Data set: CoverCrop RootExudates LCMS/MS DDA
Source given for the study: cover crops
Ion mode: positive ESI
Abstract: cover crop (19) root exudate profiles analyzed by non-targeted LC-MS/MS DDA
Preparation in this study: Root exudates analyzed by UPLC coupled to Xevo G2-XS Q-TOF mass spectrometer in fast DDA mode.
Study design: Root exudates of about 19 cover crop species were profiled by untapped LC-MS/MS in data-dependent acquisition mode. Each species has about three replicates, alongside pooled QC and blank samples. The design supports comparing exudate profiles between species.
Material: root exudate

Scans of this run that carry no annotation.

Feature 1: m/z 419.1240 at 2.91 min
357.147 | 100
231.155 | 38
197.098 | 37
321.185 | 37
342.193 | 37
301.095 | 34
208.979 | 33
177.060 | 32
209.107 | 32
217.130 | 30
125.024 | 28
155.088 | 28
262.072 | 28
164.066 | 27
348.198 | 27
166.122 | 27
213.056 | 26
304.121 | 26

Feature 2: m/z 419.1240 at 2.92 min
357.154 | 100
317.148 | 48
316.105 | 47
184.070 | 41
273.935 | 40
166.082 | 39
359.125 | 35
270.100 | 30
402.202 | 29
164.108 | 29
248.091 | 29
216.076 | 28
137.094 | 22
312.074 | 22
419.126 | 22
372.041 | 20
255.084 | 19
369.072 | 19

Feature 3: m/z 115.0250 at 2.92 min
89.039 | 100
89.046 | 39
65.037 | 13
90.051 | 13
63.025 | 11
85.008 | 11
88.032 | 11
75.025 | 10
53.016 | 9
90.043 | 9
63.030 | 8
70.069 | 8
93.927 | 7
113.083 | 7
87.021 | 6
91.015 | 6

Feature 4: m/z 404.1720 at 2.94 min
386.069 | 100
173.992 | 76
305.104 | 64
135.087 | 58
308.158 | 51
235.058 | 49
224.146 | 48
360.221 | 48
97.031 | 39
386.211 | 39
147.052 | 37
335.105 | 37
268.107 | 35
397.110 | 33
162.071 | 29
266.155 | 29
315.088 | 29
338.942 | 29

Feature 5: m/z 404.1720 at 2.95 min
225.132 | 100
281.066 | 57
161.038 | 54
326.139 | 51
148.008 | 50
219.090 | 49
182.131 | 46
263.002 | 46
277.096 | 43
261.026 | 40
363.097 | 40
70.068 | 39
176.107 | 39
177.061 | 37
252.064 | 36
329.043 | 36
388.209 | 36
154.087 | 35

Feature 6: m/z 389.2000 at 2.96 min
259.130 | 100
190.985 | 77
246.155 | 76
168.071 | 70
84.086 | 68
326.039 | 68
107.055 | 53
227.093 | 50
215.053 | 49
203.097 | 46
326.176 | 46
142.085 | 45
207.099 | 42
213.000 | 38
169.132 | 35
178.026 | 35
200.045 | 35
307.098 | 35

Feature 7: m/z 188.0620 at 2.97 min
104.050 | 100
104.055 | 31
68.025 | 22
91.060 | 18
116.057 | 14
121.080 | 13
107.078 | 10
146.073 | 10
105.065 | 9
142.068 | 9
132.053 | 8
92.060 | 7
145.077 | 7
103.057 | 7
144.050 | 7
171.031 | 7
105.053 | 7
148.079 | 6

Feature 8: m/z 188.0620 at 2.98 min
104.051 | 100
105.056 | 23
146.069 | 22
107.019 | 17
115.054 | 16
85.055 | 14
77.042 | 11
159.107 | 11
128.053 | 11
116.048 | 10
117.076 | 9
132.087 | 9
129.071 | 9
160.065 | 7
155.041 | 7
143.064 | 6
144.045 | 6
158.074 | 6

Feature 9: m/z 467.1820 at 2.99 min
305.158 | 100
370.232 | 93
405.257 | 86
235.109 | 75
325.105 | 75
231.113 | 71
224.112 | 68
214.145 | 66
312.170 | 66
280.098 | 63
283.216 | 63
408.147 | 59
421.227 | 55
267.167 | 54
352.106 | 54
127.075 | 50
327.052 | 48
269.006 | 46

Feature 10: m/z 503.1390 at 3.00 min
166.072 | 100
167.083 | 91
445.173 | 72
195.074 | 24
167.074 | 24
415.134 | 21
416.143 | 15
167.094 | 13
266.975 | 9
311.122 | 8
446.180 | 8
415.155 | 7
181.094 | 6
446.157 | 6
173.097 | 5
429.157 | 5
241.099 | 5
238.112 | 4

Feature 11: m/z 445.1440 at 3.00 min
166.073 | 100
167.079 | 13
167.071 | 12
268.081 | 10
167.087 | 9
123.063 | 8
185.141 | 8
140.049 | 7
143.082 | 7
134.065 | 7
354.064 | 6
391.135 | 6
178.083 | 6
268.097 | 6
251.018 | 5
99.056 | 4
347.124 | 4
326.017 | 4

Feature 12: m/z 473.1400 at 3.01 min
166.071 | 100
415.137 | 65
166.081 | 52
342.101 | 26
300.164 | 23
167.073 | 17
274.073 | 15
132.048 | 15
371.143 | 14
403.143 | 13
413.114 | 12
367.137 | 11
189.051 | 11
317.132 | 11
169.090 | 10
195.085 | 10
253.125 | 10
281.085 | 10

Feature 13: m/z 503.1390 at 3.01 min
166.074 | 100
167.081 | 73
445.170 | 43
195.075 | 30
415.135 | 29
416.136 | 14
416.153 | 13
445.186 | 10
446.168 | 7
417.143 | 7
486.164 | 6
180.092 | 4
372.130 | 4
241.099 | 4
168.085 | 3
152.068 | 3
413.132 | 3
152.060 | 3

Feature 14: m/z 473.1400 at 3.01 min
166.077 | 100
415.143 | 69
166.068 | 63
167.075 | 34
343.073 | 29
218.145 | 19
391.135 | 19
327.117 | 18
473.144 | 17
351.112 | 16
226.975 | 14
122.071 | 13
236.113 | 12
261.100 | 12
307.073 | 11
131.060 | 11
296.020 | 11
162.081 | 10

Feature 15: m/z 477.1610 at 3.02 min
315.136 | 100
297.122 | 45
316.131 | 25
251.122 | 12
329.099 | 12
148.065 | 12
227.078 | 9
344.107 | 9
168.087 | 9
181.053 | 9
358.151 | 8
372.178 | 8
129.104 | 8
252.135 | 8
391.162 | 8
188.078 | 7
249.006 | 7
315.156 | 7

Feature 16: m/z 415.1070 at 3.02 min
371.143 | 100
286.096 | 92
268.084 | 66
322.114 | 53
268.073 | 53
210.073 | 40
199.099 | 38
369.135 | 38
371.157 | 34
229.055 | 31
145.056 | 30
401.131 | 30
127.037 | 28
225.074 | 26
254.109 | 26
254.140 | 26
237.111 | 26
357.180 | 26

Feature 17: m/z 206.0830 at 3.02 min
146.098 | 100
131.072 | 29
147.110 | 21
145.032 | 14
132.078 | 13
84.965 | 12
188.036 | 11
105.077 | 11
84.959 | 11
121.086 | 10
118.046 | 10
108.023 | 9
191.119 | 9
149.033 | 9
165.066 | 9
173.122 | 7
134.097 | 7
118.062 | 7

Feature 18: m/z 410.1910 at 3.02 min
235.053 | 100
392.216 | 30
224.114 | 23
290.189 | 22
132.062 | 21
371.107 | 20
248.135 | 20
216.030 | 19
59.076 | 17
294.104 | 17
282.184 | 15
322.147 | 15
147.045 | 15
276.089 | 15
351.024 | 15
338.173 | 14
247.017 | 14
264.023 | 14

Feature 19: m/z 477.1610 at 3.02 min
315.134 | 100
297.117 | 26
297.128 | 25
460.187 | 22
378.142 | 21
315.162 | 20
251.117 | 17
452.189 | 15
251.124 | 14
445.718 | 14
304.083 | 13
477.158 | 13
316.143 | 11
85.032 | 11
167.123 | 11
460.241 | 10
252.081 | 10
288.047 | 9

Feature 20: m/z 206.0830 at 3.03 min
146.094 | 100
146.102 | 35
131.076 | 26
132.085 | 24
147.100 | 22
108.047 | 20
84.961 | 19
121.017 | 19
119.063 | 18
161.066 | 17
164.111 | 16
115.055 | 14
132.044 | 13
91.057 | 12
163.137 | 12
147.091 | 12
130.071 | 11
149.114 | 11

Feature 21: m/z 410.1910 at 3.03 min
393.183 | 100
392.215 | 87
164.998 | 71
393.236 | 71
160.053 | 61
172.080 | 59
266.185 | 59
289.292 | 59
147.049 | 57
129.068 | 51
224.117 | 50
351.209 | 49
392.233 | 43
100.115 | 41
129.106 | 41
97.030 | 40
352.211 | 40
221.007 | 38

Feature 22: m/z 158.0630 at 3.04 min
115.055 | 100
143.073 | 69
91.055 | 31
143.081 | 26
142.067 | 20
116.061 | 10
156.085 | 8
118.078 | 7
142.076 | 4
130.067 | 4
144.079 | 4
132.044 | 3
117.059 | 3
131.087 | 2
132.079 | 2
72.936 | 2
118.068 | 2
89.033 | 2

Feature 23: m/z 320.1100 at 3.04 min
262.144 | 100
93.076 | 55
262.132 | 50
261.135 | 44
167.023 | 36
84.087 | 32
177.067 | 32
177.139 | 32
83.089 | 31
149.070 | 25
219.938 | 25
136.077 | 25
203.093 | 25
159.063 | 24
166.083 | 22
303.147 | 22
71.046 | 21
188.073 | 21

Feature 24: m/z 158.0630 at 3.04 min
115.054 | 100
143.071 | 90
143.082 | 66
140.052 | 21
142.065 | 19
116.057 | 19
129.070 | 15
117.072 | 13
130.064 | 12
77.041 | 10
91.055 | 10
140.047 | 9
117.056 | 8
144.053 | 8
116.065 | 8
118.074 | 8
140.074 | 7
128.067 | 7

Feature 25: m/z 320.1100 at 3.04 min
201.113 | 100
262.135 | 93
276.109 | 79
262.147 | 56
260.100 | 49
276.124 | 49
218.109 | 37
146.066 | 32
228.155 | 32
238.049 | 29
275.113 | 28
209.061 | 24
217.013 | 22
177.106 | 21
231.053 | 21
165.089 | 21
238.874 | 21
123.092 | 20

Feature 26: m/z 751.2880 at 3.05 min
733.288 | 100
589.086 | 38
581.259 | 34
573.140 | 32
590.841 | 31
509.235 | 28
731.267 | 28
266.102 | 27
414.134 | 24
528.107 | 21
138.059 | 21
222.026 | 19
592.110 | 19
397.034 | 19
622.130 | 17
539.550 | 16
732.121 | 16
477.202 | 15

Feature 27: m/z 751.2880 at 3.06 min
733.297 | 100
734.296 | 43
733.264 | 28
184.063 | 27
742.216 | 26
699.220 | 24
595.135 | 22
552.065 | 19
464.029 | 17
584.067 | 17
597.176 | 16
720.178 | 16
729.331 | 16
735.292 | 16
481.104 | 15
218.100 | 15
549.203 | 15
144.068 | 14

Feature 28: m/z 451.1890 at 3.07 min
451.190 | 100
150.078 | 41
147.048 | 39
183.043 | 34
434.171 | 34
331.173 | 34
127.039 | 28
266.173 | 28
225.142 | 25
380.235 | 25
155.091 | 24
99.043 | 23
391.119 | 23
286.197 | 21
312.191 | 20
153.051 | 19
296.073 | 19
416.070 | 19

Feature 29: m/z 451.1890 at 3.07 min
393.176 | 100
109.026 | 91
331.169 | 91
205.078 | 90
451.190 | 75
238.108 | 67
347.081 | 62
191.101 | 61
250.173 | 61
127.078 | 58
201.030 | 57
371.168 | 57
406.263 | 57
319.072 | 52
434.213 | 52
265.056 | 51
295.183 | 49
250.084 | 48

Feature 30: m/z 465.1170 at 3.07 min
168.093 | 100
465.112 | 93
265.113 | 87
334.157 | 72
261.130 | 65
325.161 | 64
141.011 | 58
231.074 | 54
139.008 | 45
408.936 | 45
419.213 | 44
177.037 | 41
270.128 | 41
226.018 | 40
335.129 | 40
138.053 | 38
252.124 | 38
179.075 | 37

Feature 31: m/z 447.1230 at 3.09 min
267.078 | 100
268.087 | 24
291.751 | 13
207.106 | 10
292.175 | 10
97.035 | 10
194.045 | 9
119.040 | 7
123.942 | 6
173.039 | 6
281.965 | 6
285.187 | 6
389.159 | 6
429.138 | 6
283.118 | 6
415.128 | 6
134.985 | 6
185.048 | 6

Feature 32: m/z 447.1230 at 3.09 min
267.074 | 100
283.052 | 29
268.081 | 23
191.068 | 16
163.061 | 13
319.061 | 13
335.142 | 12
318.129 | 12
419.196 | 11
120.085 | 11
185.045 | 11
351.172 | 11
285.016 | 10
247.020 | 9
157.069 | 9
212.156 | 9
343.107 | 9
254.175 | 8

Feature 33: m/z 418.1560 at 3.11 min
400.205 | 100
400.183 | 98
373.170 | 51
238.132 | 38
112.121 | 37
374.217 | 37
134.065 | 36
130.048 | 35
281.023 | 35
365.154 | 35
374.192 | 31
204.065 | 30
142.937 | 30
400.167 | 26
239.042 | 26
193.055 | 23
146.048 | 22
173.096 | 20

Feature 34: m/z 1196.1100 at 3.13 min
1127.048 | 100
1136.708 | 63
1135.706 | 61
1176.551 | 51
1176.693 | 48
1179.209 | 47
1123.375 | 46
1011.748 | 42
1135.405 | 42
1136.097 | 42
1181.379 | 42
1084.588 | 40
1109.351 | 40
1180.889 | 36
1180.758 | 35
889.124 | 33
1009.396 | 31
1173.490 | 31

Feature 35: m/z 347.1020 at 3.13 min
301.122 | 100
301.138 | 30
231.079 | 21
152.154 | 15
123.064 | 13
203.050 | 13
302.132 | 11
304.207 | 10
100.029 | 8
216.113 | 7
252.157 | 7
241.013 | 7
261.250 | 7
196.139 | 6
330.143 | 6
150.059 | 6
279.140 | 6
263.006 | 6

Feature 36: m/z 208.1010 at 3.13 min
84.960 | 100
84.966 | 30
165.076 | 22
120.081 | 17
148.109 | 11
163.136 | 7
117.037 | 7
121.085 | 7
162.038 | 7
77.037 | 7
134.103 | 6
107.071 | 6
77.041 | 6
126.055 | 5
146.071 | 5
120.091 | 5
80.052 | 5
146.094 | 4

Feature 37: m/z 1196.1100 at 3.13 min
1186.094 | 100
1007.295 | 95
975.762 | 85
1072.540 | 83
1079.134 | 83
814.730 | 76
1190.086 | 73
1104.814 | 68
742.305 | 66
869.635 | 63
913.062 | 61
241.063 | 59
906.459 | 59
1125.732 | 59
1129.682 | 59
1190.629 | 59
1129.168 | 56
1161.729 | 56

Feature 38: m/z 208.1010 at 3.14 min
84.961 | 100
120.082 | 36
165.077 | 18
162.092 | 11
81.034 | 10
123.066 | 9
148.110 | 9
149.126 | 8
163.140 | 7
145.074 | 6
108.046 | 6
109.104 | 6
121.090 | 6
150.091 | 5
120.961 | 4
148.120 | 4
122.064 | 4
149.105 | 4

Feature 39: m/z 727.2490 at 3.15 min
455.427 | 100
369.089 | 72
412.147 | 50
494.930 | 49
385.039 | 47
670.752 | 43
255.151 | 39
359.091 | 38
538.602 | 38
523.176 | 36
205.074 | 33
456.085 | 33
525.886 | 33
667.241 | 33
710.086 | 33
711.171 | 33
414.141 | 32
546.205 | 32

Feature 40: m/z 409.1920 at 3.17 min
392.223 | 100
266.199 | 93
238.113 | 78
189.071 | 76
247.027 | 76
248.057 | 76
120.080 | 71
282.159 | 68
147.126 | 64
392.083 | 59
274.185 | 58
351.188 | 56
393.088 | 56
140.987 | 54
187.035 | 54
247.148 | 54
261.039 | 53
359.070 | 47

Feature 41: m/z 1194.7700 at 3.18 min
1189.107 | 100
1189.728 | 91
1194.774 | 65
1153.810 | 54
1170.074 | 51
1170.392 | 50
1189.071 | 49
1161.069 | 48
1161.693 | 40
1189.402 | 37
1070.047 | 33
1121.224 | 33
763.853 | 31
1115.715 | 31
222.084 | 28
1064.693 | 28
1056.895 | 25
866.175 | 24

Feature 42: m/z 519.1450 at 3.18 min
276.198 | 100
177.056 | 72
246.159 | 65
137.070 | 64
112.044 | 60
127.096 | 46
328.068 | 36
193.052 | 35
456.004 | 35
307.104 | 34
221.062 | 33
502.155 | 33
154.043 | 32
115.037 | 31
403.052 | 31
223.143 | 30
296.168 | 30
391.077 | 30

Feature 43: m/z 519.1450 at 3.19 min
238.114 | 100
482.338 | 86
502.198 | 82
229.162 | 81
389.055 | 56
431.426 | 53
227.117 | 52
176.059 | 49
446.171 | 47
241.031 | 45
80.049 | 42
420.200 | 42
441.115 | 40
216.088 | 37
267.049 | 37
339.090 | 36
433.067 | 36
441.817 | 36

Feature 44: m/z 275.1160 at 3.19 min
147.110 | 100
194.081 | 79
234.159 | 79
258.066 | 62
257.135 | 56
172.108 | 49
183.054 | 48
159.022 | 46
187.074 | 46
185.081 | 41
84.962 | 33
242.073 | 33
95.083 | 32
200.055 | 31
162.091 | 28
114.122 | 27
194.101 | 27
230.071 | 27

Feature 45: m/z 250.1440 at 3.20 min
91.055 | 100
145.028 | 24
121.060 | 22
121.071 | 21
145.041 | 17
158.116 | 16
117.077 | 13
189.032 | 12
145.072 | 12
117.034 | 12
174.078 | 11
159.087 | 10
150.094 | 10
93.075 | 9
188.087 | 9
158.112 | 9
97.066 | 8
159.078 | 7

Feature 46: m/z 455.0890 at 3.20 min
311.083 | 100
332.132 | 74
144.086 | 73
356.161 | 70
183.095 | 58
356.117 | 47
420.206 | 47
243.036 | 46
185.038 | 43
260.115 | 43
410.233 | 40
437.283 | 40
329.155 | 37
329.102 | 36
137.094 | 34
225.147 | 34
409.223 | 34
369.034 | 31

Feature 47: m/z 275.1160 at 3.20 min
128.068 | 100
194.092 | 74
246.148 | 67
91.060 | 66
263.085 | 62
227.091 | 58
216.114 | 48
189.972 | 47
113.066 | 44
221.005 | 41
105.075 | 40
181.067 | 38
125.062 | 36
105.070 | 34
108.995 | 34
154.075 | 32
155.069 | 32
255.028 | 32

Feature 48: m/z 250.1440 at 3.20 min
91.055 | 100
121.068 | 58
158.121 | 29
117.034 | 23
121.061 | 20
145.031 | 19
105.076 | 17
89.042 | 16
250.142 | 15
92.065 | 13
144.076 | 11
135.053 | 11
190.094 | 10
162.049 | 9
177.057 | 9
232.131 | 9
105.064 | 9
135.079 | 8

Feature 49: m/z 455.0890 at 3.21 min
311.079 | 100
329.090 | 97
213.122 | 71
192.109 | 68
400.195 | 58
161.064 | 55
393.178 | 53
399.175 | 46
241.165 | 45
294.100 | 42
395.086 | 42
149.017 | 40
415.045 | 40
411.968 | 39
180.149 | 37
142.090 | 33
146.044 | 32
331.111 | 32

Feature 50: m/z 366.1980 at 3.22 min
184.124 | 100
266.182 | 80
302.193 | 76
349.189 | 65
204.189 | 60
221.138 | 60
285.186 | 58
284.173 | 57
308.133 | 57
350.186 | 56
159.115 | 55
272.974 | 55
283.161 | 52
146.110 | 49
234.157 | 45
83.047 | 43
119.064 | 43
217.112 | 42

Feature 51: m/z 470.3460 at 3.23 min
452.355 | 100
227.184 | 71
413.145 | 54
453.339 | 53
289.189 | 52
453.353 | 51
244.205 | 44
227.168 | 41
224.128 | 40
114.089 | 39
292.198 | 37
322.253 | 35
114.094 | 32
231.244 | 32
435.006 | 31
185.043 | 30
209.165 | 30
261.104 | 30

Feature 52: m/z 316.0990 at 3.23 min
166.074 | 100
284.077 | 19
175.065 | 10
123.073 | 8
133.059 | 7
167.075 | 7
135.042 | 6
272.071 | 6
252.120 | 5
136.047 | 5
281.164 | 5
143.089 | 5
119.092 | 5
218.067 | 5
255.027 | 5
201.114 | 5
180.086 | 4
252.093 | 4

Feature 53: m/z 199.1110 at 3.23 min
154.068 | 100
157.089 | 89
181.076 | 56
155.069 | 26
158.097 | 25
127.056 | 16
116.974 | 14
72.936 | 13
81.069 | 13
127.064 | 9
141.048 | 9
164.016 | 9
127.050 | 9
72.080 | 8
88.982 | 8
119.085 | 8
93.072 | 7
91.057 | 7

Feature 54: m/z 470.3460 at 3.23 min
227.182 | 100
453.345 | 89
227.172 | 74
435.335 | 63
213.196 | 48
452.356 | 46
209.175 | 45
100.119 | 39
158.049 | 38
322.254 | 36
244.206 | 36
291.110 | 35
312.114 | 30
211.106 | 28
196.100 | 26
116.078 | 25
260.169 | 25
268.088 | 25

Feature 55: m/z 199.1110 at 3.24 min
157.095 | 100
157.084 | 72
154.064 | 54
181.079 | 45
127.055 | 41
158.094 | 34
156.083 | 27
154.070 | 26
176.058 | 15
96.966 | 15
182.084 | 11
172.112 | 11
89.945 | 10
72.985 | 10
179.063 | 10
127.063 | 10
71.930 | 8
113.965 | 8

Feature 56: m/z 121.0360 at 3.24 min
78.049 | 100
77.039 | 83
79.056 | 28
91.054 | 24
77.047 | 23
65.040 | 16
106.063 | 11
51.029 | 9
91.049 | 8
80.076 | 6
107.068 | 6
92.056 | 5
79.042 | 5
92.062 | 4
107.049 | 4
119.087 | 4

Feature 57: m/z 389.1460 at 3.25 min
208.170 | 100
345.250 | 94
179.074 | 79
389.142 | 77
182.083 | 48
132.108 | 39
179.084 | 38
372.211 | 30
169.968 | 29
260.091 | 28
328.187 | 25
328.228 | 23
346.260 | 22
372.225 | 21
243.975 | 19
149.061 | 19
204.074 | 19
315.125 | 19

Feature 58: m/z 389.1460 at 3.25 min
217.084 | 100
305.061 | 90
157.036 | 45
389.143 | 42
208.182 | 39
193.098 | 34
249.103 | 34
148.044 | 32
296.099 | 31
345.271 | 31
372.219 | 31
271.124 | 30
346.256 | 29
329.253 | 29
373.222 | 29
150.068 | 28
372.206 | 27
105.042 | 27

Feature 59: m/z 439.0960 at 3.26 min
351.108 | 100
350.097 | 82
320.086 | 9
317.104 | 9
317.082 | 8
321.100 | 7
357.028 | 7
357.013 | 7
305.061 | 7
203.084 | 6
352.115 | 5
209.063 | 5
358.021 | 5
374.443 | 5
257.065 | 5
285.054 | 4
312.028 | 4
348.135 | 4

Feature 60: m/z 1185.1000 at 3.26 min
1179.425 | 100
1150.726 | 66
1106.712 | 48
1179.048 | 38
1161.369 | 34
1151.759 | 32
1164.080 | 32
1159.699 | 32
1180.008 | 31
1169.734 | 30
1149.279 | 27
1179.382 | 27
1107.033 | 26
1132.730 | 23
674.789 | 22
1151.045 | 22
1180.089 | 22
1180.382 | 22

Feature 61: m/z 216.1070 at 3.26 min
200.107 | 100
201.115 | 78
158.098 | 65
198.131 | 15
128.060 | 13
92.900 | 10
143.090 | 8
143.081 | 7
145.099 | 7
170.100 | 6
157.095 | 6
119.085 | 6
93.072 | 6
185.114 | 5
104.046 | 5
115.062 | 5
159.074 | 5
128.982 | 5

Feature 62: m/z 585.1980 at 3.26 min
409.187 | 100
410.192 | 19
123.048 | 16
411.231 | 14
454.067 | 13
186.081 | 12
410.173 | 12
381.222 | 11
566.780 | 11
361.068 | 10
541.312 | 10
373.128 | 9
409.210 | 9
428.068 | 9
542.091 | 8
70.062 | 8
379.097 | 8
311.091 | 8

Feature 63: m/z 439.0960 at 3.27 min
351.103 | 100
350.094 | 48
350.105 | 43
357.020 | 39
317.095 | 34
352.123 | 22
314.182 | 21
421.192 | 20
193.136 | 12
177.058 | 11
160.076 | 10
358.024 | 10
317.078 | 9
318.083 | 9
422.161 | 9
325.084 | 9
358.044 | 8
205.126 | 8

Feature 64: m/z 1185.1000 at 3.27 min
1179.076 | 100
1160.062 | 95
1180.422 | 59
1179.732 | 57
1179.376 | 55
1180.051 | 54
1178.738 | 44
1089.405 | 35
1173.423 | 35
713.365 | 34
1106.047 | 33
1175.709 | 33
1150.411 | 29
1160.405 | 25
1176.765 | 25
722.703 | 24
1152.373 | 24
823.201 | 23

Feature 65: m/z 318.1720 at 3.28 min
236.999 | 100
193.009 | 85
175.974 | 24
177.051 | 22
186.976 | 21
175.957 | 20
131.966 | 20
149.029 | 14
145.024 | 14
230.053 | 12
301.186 | 12
231.038 | 12
130.124 | 11
228.112 | 11
236.088 | 10
190.992 | 10
191.001 | 10
119.084 | 10

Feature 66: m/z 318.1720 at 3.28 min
236.998 | 100
193.007 | 66
237.014 | 44
145.025 | 29
237.956 | 22
300.100 | 22
219.952 | 20
145.031 | 19
209.106 | 16
205.112 | 15
143.086 | 15
175.952 | 14
149.019 | 14
300.201 | 14
132.098 | 13
218.153 | 12
128.069 | 11
167.045 | 11

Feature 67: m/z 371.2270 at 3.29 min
210.150 | 100
210.160 | 40
103.040 | 21
227.173 | 20
182.158 | 19
209.168 | 13
103.034 | 12
244.204 | 12
103.045 | 11
211.171 | 11
128.070 | 10
100.118 | 9
182.150 | 9
100.078 | 9
87.045 | 9
111.044 | 7
100.110 | 7
211.146 | 7

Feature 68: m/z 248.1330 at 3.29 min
166.088 | 100
188.143 | 15
92.048 | 8
146.090 | 7
93.073 | 7
128.065 | 7
205.149 | 6
188.153 | 6
161.086 | 6
120.080 | 6
167.091 | 6
230.151 | 5
175.109 | 5
92.058 | 4
121.086 | 4
184.111 | 4
143.087 | 4
148.117 | 4

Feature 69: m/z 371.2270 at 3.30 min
210.149 | 100
103.040 | 68
87.047 | 31
103.077 | 23
182.153 | 20
211.154 | 16
111.041 | 12
339.652 | 12
139.086 | 10
147.066 | 10
140.070 | 9
147.046 | 9
114.095 | 9
131.074 | 9
211.142 | 9
191.098 | 9
128.071 | 8
181.123 | 8

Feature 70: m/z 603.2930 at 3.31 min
373.099 | 100
379.124 | 82
370.222 | 75
482.111 | 75
586.232 | 60
310.086 | 53
435.134 | 53
439.078 | 51
581.135 | 51
305.144 | 47
502.180 | 45
556.080 | 45
582.317 | 42
278.028 | 40
321.009 | 40
486.029 | 40
472.145 | 38
483.274 | 38

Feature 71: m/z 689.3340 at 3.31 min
394.106 | 100
548.664 | 96
491.112 | 87
346.146 | 74
543.962 | 66
404.181 | 62
177.053 | 60
546.341 | 59
543.152 | 53
578.173 | 53
326.178 | 51
116.075 | 49
188.080 | 49
510.275 | 49
591.113 | 49
300.164 | 47
453.719 | 47
244.140 | 45

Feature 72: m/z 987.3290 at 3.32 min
987.324 | 100
957.214 | 2
785.659 | 2
889.070 | 2
963.325 | 2
895.164 | 2
814.742 | 2
938.771 | 2
925.125 | 2
715.211 | 2
915.612 | 2
825.396 | 1
970.131 | 1
918.700 | 1
663.104 | 1
695.644 | 1
783.002 | 1
737.986 | 1

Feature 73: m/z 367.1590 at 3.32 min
331.073 | 100
128.089 | 84
307.100 | 81
326.686 | 81
350.188 | 69
350.153 | 66
239.140 | 64
284.049 | 63
349.057 | 63
247.128 | 58
254.078 | 57
295.175 | 57
350.132 | 55
295.131 | 52
316.369 | 52
233.093 | 51
220.099 | 49
129.077 | 45

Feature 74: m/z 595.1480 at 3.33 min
457.116 | 100
439.103 | 48
379.088 | 42
421.094 | 35
427.094 | 32
481.112 | 32
559.143 | 29
325.073 | 25
379.073 | 25
337.071 | 23
427.112 | 23
541.138 | 18
523.116 | 17
458.108 | 15
458.127 | 14
511.135 | 13
440.099 | 12
355.077 | 12
